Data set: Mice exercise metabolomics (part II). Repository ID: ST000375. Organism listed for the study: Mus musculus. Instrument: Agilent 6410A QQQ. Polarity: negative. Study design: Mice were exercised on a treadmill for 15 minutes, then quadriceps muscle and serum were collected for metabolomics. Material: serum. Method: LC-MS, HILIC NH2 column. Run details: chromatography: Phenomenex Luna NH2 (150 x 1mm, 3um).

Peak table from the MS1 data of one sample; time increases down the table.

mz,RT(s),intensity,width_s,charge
280.985,90,1.3e3,24,-
394.977,90,7.8e2,42,-
256.239,91,1.5e3,22,-
330.921,91,1.2e3,17,-
339.038,91,1.2e3,16,-
190.017,91,8.0e2,27,-
544.966,91,7.6e2,66,-
494.970,91,7.6e2,39,-
417.074,92,1.5e3,69,-
265.149,94,8.8e2,21,-
165.043,94,8.1e2,11,-
627.562,96,1.3e3,9,1
332.918,96,8.3e2,27,-
171.140,97,1.8e3,26,-
585.343,97,1.2e3,10,1
623.320,97,1.1e3,8,1
374.302,97,1.1e3,6,-
241.220,97,8.6e2,16,-
173.962,97,7.6e2,12,-
644.962,97,7.1e2,103,-
623.576,97,6.9e2,8,-
396.348,98,2.0e3,8,1
211.065,98,7.8e2,43,-
366.340,99,1.2e3,8,-
271.086,99,1.1e3,52,-
308.296,99,6.8e2,5,-
494.974,100,6.7e2,12,-
278.152,100,6.7e2,9,-
284.269,101,1.2e3,14,-
130.995,101,1.1e3,25,-
239.062,101,9.9e2,13,-
806.988,101,7.3e2,86,-
185.157,102,8.5e2,10,-
177.042,104,1.3e3,20,-
543.284,104,1.1e3,6,-
502.252,104,1.0e3,8,-
415.175,104,8.6e2,9,-
561.281,104,7.8e2,13,-
463.194,104,7.6e2,8,-
317.097,105,1.6e3,11,-
431.180,105,1.3e3,10,-
277.055,105,1.1e3,17,-
271.091,105,9.2e2,13,-
527.277,105,8.8e2,6,-
488.257,105,8.3e2,4,-
432.267,105,6.8e2,9,-
141.019,106,2.1e3,8,-
193.059,106,2.0e3,9,-
288.072,106,1.9e3,12,-
230.990,106,1.3e3,11,-
661.374,106,1.2e3,11,-
424.105,106,1.0e3,11,-
529.287,106,1.0e3,6,-
334.145,106,9.7e2,12,-
420.152,106,9.6e2,8,-
465.159,106,9.3e2,7,-
517.271,106,8.9e2,17,-
545.284,106,8.1e2,14,-
500.251,106,7.8e2,6,-
691.356,106,7.0e2,7,-
677.353,106,6.8e2,6,-
330.085,107,2.1e3,10,-
316.065,107,1.9e3,13,-
329.096,107,1.6e3,8,-
423.097,107,1.5e3,12,-
341.034,107,1.4e3,11,-
136.938,107,1.2e3,21,-
330.980,107,9.8e2,13,-
531.285,107,8.1e2,11,-
459.210,107,7.6e2,12,-
425.098,107,7.3e2,10,-
373.133,107,7.2e2,6,-
343.107,107,7.2e2,6,-
275.106,107,7.0e2,16,-
880.018,107,6.8e2,20,-
263.057,108,1.9e3,61,-
333.110,108,1.4e3,9,-
489.279,108,1.2e3,20,-
635.364,108,1.2e3,12,-
172.834,108,1.0e3,6,-
196.905,108,9.2e2,6,-
449.292,108,8.0e2,8,-
377.088,108,7.4e2,14,-
416.158,108,6.9e2,10,-
389.125,109,1.9e3,10,-
233.928,109,1.6e3,15,-
503.274,109,1.4e3,18,-
132.873,109,1.3e3,11,-
195.036,109,1.3e3,15,-
663.351,109,1.2e3,13,-
472.253,109,1.1e3,17,-
253.022,109,1.1e3,13,-
332.094,109,9.8e2,7,-
290.072,109,8.8e2,11,-
168.841,109,8.0e2,10,-
689.353,109,7.8e2,10,-
637.344,109,7.7e2,21,-
318.152,109,7.6e2,11,-
437.112,109,7.1e2,6,-
581.368,109,7.1e2,14,-
255.824,109,6.9e2,15,-
422.112,110,1.5e3,7,-
390.136,110,1.4e3,8,-
486.254,110,1.3e3,11,-
515.281,110,1.3e3,13,1
529.293,110,1.2e3,11,-
287.913,110,1.0e3,16,-
450.109,110,9.1e2,9,-
416.268,110,8.4e2,16,-
116.970,110,7.8e2,7,-
519.272,110,7.7e2,11,-
233.046,110,7.7e2,13,-
364.891,110,7.4e2,12,-
174.062,110,7.4e2,27,-
463.267,110,6.9e2,17,-
135.898,110,6.8e2,12,-
234.925,111,1.6e3,18,-
501.268,111,1.2e3,21,-
515.287,111,1.1e3,12,-
461.278,111,1.1e3,7,-
330.924,111,7.3e2,6,-
403.000,111,6.6e2,11,-
174.959,112,1.4e3,12,-
209.938,112,1.4e3,28,-
304.068,112,1.1e3,16,-
170.836,112,1.1e3,15,-
257.821,112,8.2e2,11,-
458.225,112,7.9e2,13,-
214.918,112,7.3e2,12,-
180.994,112,7.1e2,13,-
844.944,112,6.8e2,7,-
744.954,113,1.6e3,5,-
794.952,113,1.1e3,5,-
164.838,113,8.9e2,15,-
268.906,113,8.5e2,14,-
694.958,113,8.3e2,66,-
162.841,114,1.9e3,20,-
574.499,114,1.4e3,15,-
116.965,114,8.0e2,18,-
173.960,114,7.5e2,17,-
505.275,114,7.4e2,12,-
470.258,115,2.2e3,18,-
250.980,115,1.2e3,11,-
513.298,115,9.8e2,21,-
263.054,115,9.4e2,12,-
487.285,116,2.2e3,19,-
663.341,116,1.2e3,8,-
444.239,116,9.1e2,15,-
268.902,116,8.7e2,4,-
168.837,116,8.3e2,9,-
433.295,117,1.2e3,18,1
951.580,117,1.0e3,12,1
278.158,117,8.9e2,8,-
449.283,117,7.2e2,8,-
603.533,117,7.0e2,12,-
499.280,117,6.7e2,8,-
635.354,118,1.3e3,7,-
136.933,118,9.9e2,26,-
880.027,118,8.9e2,11,-
241.219,118,6.8e2,12,-
471.254,118,6.6e2,7,-
623.321,119,1.7e3,16,1
222.951,119,1.4e3,16,-
246.942,119,1.1e3,14,-
300.928,119,9.6e2,14,-
278.153,119,9.0e2,16,-
435.173,119,8.6e2,21,-
390.289,119,8.3e2,20,-
675.533,119,7.8e2,8,-
751.649,119,7.3e2,14,-
199.804,120,2.0e3,8,-
585.343,120,1.9e3,18,1
227.202,120,1.1e3,35,-
223.134,120,1.0e3,21,-
367.238,120,8.1e2,12,-
313.086,120,7.7e2,9,-
651.604,120,7.4e2,16,-
623.573,121,1.9e3,18,1
394.282,121,1.6e3,22,-
253.095,121,1.5e3,10,-
591.584,121,1.0e3,12,-
703.566,121,8.5e2,16,-
165.041,122,2.0e3,28,-
437.303,122,1.2e3,22,-
535.520,122,1.2e3,14,1
595.541,122,1.1e3,15,-
364.361,122,7.3e2,11,-
239.062,123,1.4e3,14,-
880.019,123,7.1e2,21,-
396.274,123,6.6e2,11,-
123.013,124,1.7e3,12,-
365.246,124,1.4e3,19,-
417.073,124,7.9e2,19,-
253.092,125,1.1e3,20,-
193.052,125,9.9e2,26,-
367.342,125,9.5e2,14,-
386.816,125,7.3e2,15,-
284.270,126,1.4e3,15,-
227.204,126,9.4e2,9,-
186.973,127,7.4e2,29,-
